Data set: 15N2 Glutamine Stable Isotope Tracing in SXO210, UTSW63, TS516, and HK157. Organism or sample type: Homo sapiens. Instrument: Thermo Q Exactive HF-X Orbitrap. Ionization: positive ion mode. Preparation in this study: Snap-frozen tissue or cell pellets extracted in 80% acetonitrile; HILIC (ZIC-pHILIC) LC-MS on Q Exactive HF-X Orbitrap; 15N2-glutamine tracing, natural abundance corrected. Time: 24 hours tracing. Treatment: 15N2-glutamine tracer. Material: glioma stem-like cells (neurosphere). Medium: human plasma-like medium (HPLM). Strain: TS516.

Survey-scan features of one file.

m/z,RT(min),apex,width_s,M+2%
212.175,4.63,1.2e5,54,-
224.849,4.63,1.0e5,15,-
344.120,4.63,9.3e4,8,-
158.030,4.63,5.8e4,7,-
562.341,4.63,3.4e4,8,-
144.065,4.63,3.1e4,6,-
109.101,4.63,3.0e4,19,-
292.035,4.63,2.5e4,19,-
228.122,4.63,2.4e4,15,-
116.027,4.63,2.4e4,30,-
157.169,4.65,2.3e5,198,-
290.999,4.65,9.5e4,75,-
170.096,4.65,5.8e4,17,-
232.060,4.65,3.0e4,36,-
114.069,4.67,1.8e5,5,-
114.044,4.67,1.5e5,10,-
186.221,4.67,5.8e4,13,-
759.570,4.67,2.4e4,14,-
270.021,4.69,9.5e4,56,-
153.138,4.69,3.0e4,43,-
164.091,4.69,2.9e4,13,-
242.078,4.69,2.9e4,36,-
212.037,4.69,2.1e4,23,-
271.015,4.71,7.3e4,35,-
140.037,4.73,2.4e5,9,-
139.050,4.73,2.0e5,6,-
121.039,4.73,2.0e5,7,-
298.026,4.73,8.6e4,11,-
367.030,4.73,3.1e4,8,-
280.068,4.73,2.7e4,8,-
383.004,4.73,2.5e4,6,-
210.133,4.75,3.4e5,46,-
282.052,4.75,2.6e5,9,-
149.023,4.75,2.4e5,81,-
266.079,4.75,2.0e5,8,-
280.168,4.75,1.7e5,7,-
81.045,4.75,8.3e4,123,-
242.113,4.75,7.2e4,12,-
264.095,4.75,3.7e4,7,-
252.048,4.75,3.4e4,20,-
228.195,4.75,2.9e4,20,-
102.147,4.75,2.3e4,32,-
276.180,4.76,3.8e4,12,-
90.074,4.76,3.0e4,11,-
285.123,4.76,2.5e4,7,-
74.060,4.78,6.3e4,14,-
222.176,4.78,4.4e4,9,-
706.534,4.78,3.4e4,13,-
405.198,4.78,2.5e4,21,-
245.149,4.78,2.4e4,7,-
209.068,4.78,2.2e4,19,-
276.071,4.78,2.1e4,7,-
311.145,4.80,1.1e5,9,-
253.092,4.80,5.6e4,8,-
316.100,4.80,3.1e4,8,-
222.053,4.80,2.9e4,11,-
297.082,4.80,2.5e4,25,-
335.054,4.80,2.4e4,8,-
297.056,4.82,1.0e5,9,-
137.016,4.82,6.7e4,8,-
527.159,4.82,4.0e4,6,-
505.129,4.82,3.5e4,7,-
289.040,4.82,3.5e4,12,-
298.113,4.82,3.0e4,9,-
312.140,4.82,2.4e4,6,-
110.060,4.82,2.4e4,21,-
267.131,4.82,2.4e4,6,-
115.050,4.82,2.2e4,19,-
292.045,4.82,2.2e4,11,-
112.895,4.84,1.9e5,35,-
313.030,4.84,9.5e4,8,-
137.049,4.84,7.4e4,13,-
305.013,4.84,3.7e4,13,-
130.131,4.84,3.5e4,8,-
329.004,4.86,4.2e4,11,-
360.051,4.86,2.7e4,8,-
152.056,4.88,5.4e4,13,-
251.053,4.88,4.5e4,63,-
336.069,4.88,2.7e4,19,-
102.066,4.88,2.5e4,7,-
135.101,4.88,2.3e4,18,-
354.856,4.88,2.1e4,14,-
376.025,4.88,2.1e4,7,-
306.973,4.90,5.4e4,26,-
137.037,4.90,2.6e4,11,-
336.846,4.90,2.4e4,42,-
155.081,4.90,2.2e4,19,-
212.957,4.92,5.0e4,7,-
132.101,4.94,1.6e5,11,-
196.983,4.94,9.2e4,6,-
176.999,4.94,6.6e4,9,-
202.991,4.94,4.1e4,6,-
200.054,4.94,3.5e4,7,-
252.048,4.94,3.3e4,28,-
90.074,4.94,2.5e4,9,-
212.101,4.94,2.4e4,29,-
300.861,4.94,2.3e4,25,-
359.027,4.94,2.3e4,8,-
189.073,4.96,2.7e5,9,-
100.021,4.96,1.9e5,7,-
181.009,4.96,8.5e4,7,-
205.964,4.96,7.2e4,6,-
189.990,4.96,6.2e4,6,-
138.042,4.96,5.4e4,15,-
85.039,4.96,4.5e4,79,-
195.098,4.96,4.2e4,7,-
130.187,4.96,3.4e4,6,-
322.909,4.96,3.0e4,11,-
130.156,4.96,2.9e4,13,-
308.008,4.96,2.4e4,14,-
98.096,4.96,2.4e4,38,-
146.117,4.98,5.6e4,9,-
176.004,4.98,4.7e4,8,-
218.965,4.98,4.2e4,8,-
159.065,4.98,3.3e4,8,-
246.889,4.98,3.0e4,33,-
151.096,4.98,2.9e4,18,-
205.047,5.00,3.5e4,16,-
128.081,5.00,2.7e4,18,-
85.028,5.02,9.8e4,8,-
208.934,5.02,2.6e4,12,-
373.097,5.02,2.3e4,53,-
320.872,5.04,5.1e4,47,-
152.070,5.06,2.4e4,8,-
172.975,5.06,2.3e4,6,-
232.060,5.06,2.1e4,28,-
241.154,5.08,2.1e5,9,-
88.050,5.10,2.7e5,57,-
231.083,5.10,6.0e4,9,-
127.123,5.10,3.5e4,19,-
129.065,5.10,2.3e4,18,-
209.101,5.10,2.2e4,8,-
95.060,5.12,2.2e5,102,-
115.086,5.12,5.6e4,13,-
171.112,5.14,3.6e5,21,-
279.083,5.14,3.4e4,7,-
148.096,5.14,3.1e4,9,-
263.109,5.16,1.6e5,9,-
229.154,5.16,1.0e5,8,-
241.127,5.18,3.2e4,12,-
109.076,5.19,3.3e4,19,-
265.139,5.19,2.8e4,9,-
232.144,5.21,2.4e4,15,-
338.883,5.23,4.7e4,25,-
297.081,5.23,2.7e4,11,-
102.034,5.23,2.3e4,8,-
132.987,5.25,6.3e4,7,-
156.101,5.25,4.2e4,8,-
244.932,5.25,3.4e4,16,-
148.961,5.25,3.1e4,6,-
128.107,5.25,3.1e4,14,-
319.053,5.25,2.9e4,9,-
139.075,5.25,2.9e4,9,-
159.112,5.25,2.6e4,7,-
72.044,5.25,2.6e4,29,-
282.888,5.25,2.5e4,13,-
157.108,5.27,1.3e5,89,-
113.047,5.27,1.1e5,5,-
272.061,5.27,5.9e4,11,-
94.040,5.27,5.3e4,9,-
287.145,5.27,5.2e4,9,-
212.032,5.27,3.1e4,16,-
286.150,5.29,2.3e5,9,-
288.035,5.29,8.3e4,7,-
196.094,5.29,8.2e4,8,-
224.847,5.29,6.8e4,12,-
95.024,5.29,6.7e4,9,-
97.039,5.29,5.0e4,8,-
477.168,5.29,4.8e4,6,-
134.032,5.29,4.1e4,11,-
232.060,5.29,2.4e4,38,-
275.025,5.31,8.6e4,72,-
304.898,5.31,4.6e4,39,-
304.008,5.31,2.5e4,7,-
315.164,5.31,2.3e4,8,-
112.052,5.33,2.4e5,9,-
112.054,5.33,9.3e4,9,-
322.831,5.33,3.3e4,26,-
186.034,5.33,3.1e4,25,-
144.102,5.33,2.4e4,8,-
213.122,5.35,7.6e4,20,-
337.145,5.35,3.3e4,11,-
359.027,5.35,2.4e4,19,-
201.071,5.37,2.8e4,9,-
146.121,5.37,2.5e4,5,-
125.107,5.39,1.1e5,27,-
164.091,5.39,3.3e4,21,-
158.153,5.41,3.2e5,20,-
139.122,5.41,8.8e4,47,-
94.045,5.41,4.1e4,12,-
130.122,5.41,2.9e4,15,-
118.065,5.41,2.6e4,16,-
165.086,5.43,6.2e4,9,-
306.857,5.43,4.2e4,21,-
127.072,5.43,3.4e4,11,-
247.003,5.43,2.4e4,7,-
141.912,5.43,2.2e4,11,-
312.981,5.45,3.1e4,19,-
134.081,5.45,2.9e4,8,-
167.089,5.47,2.4e5,4,-
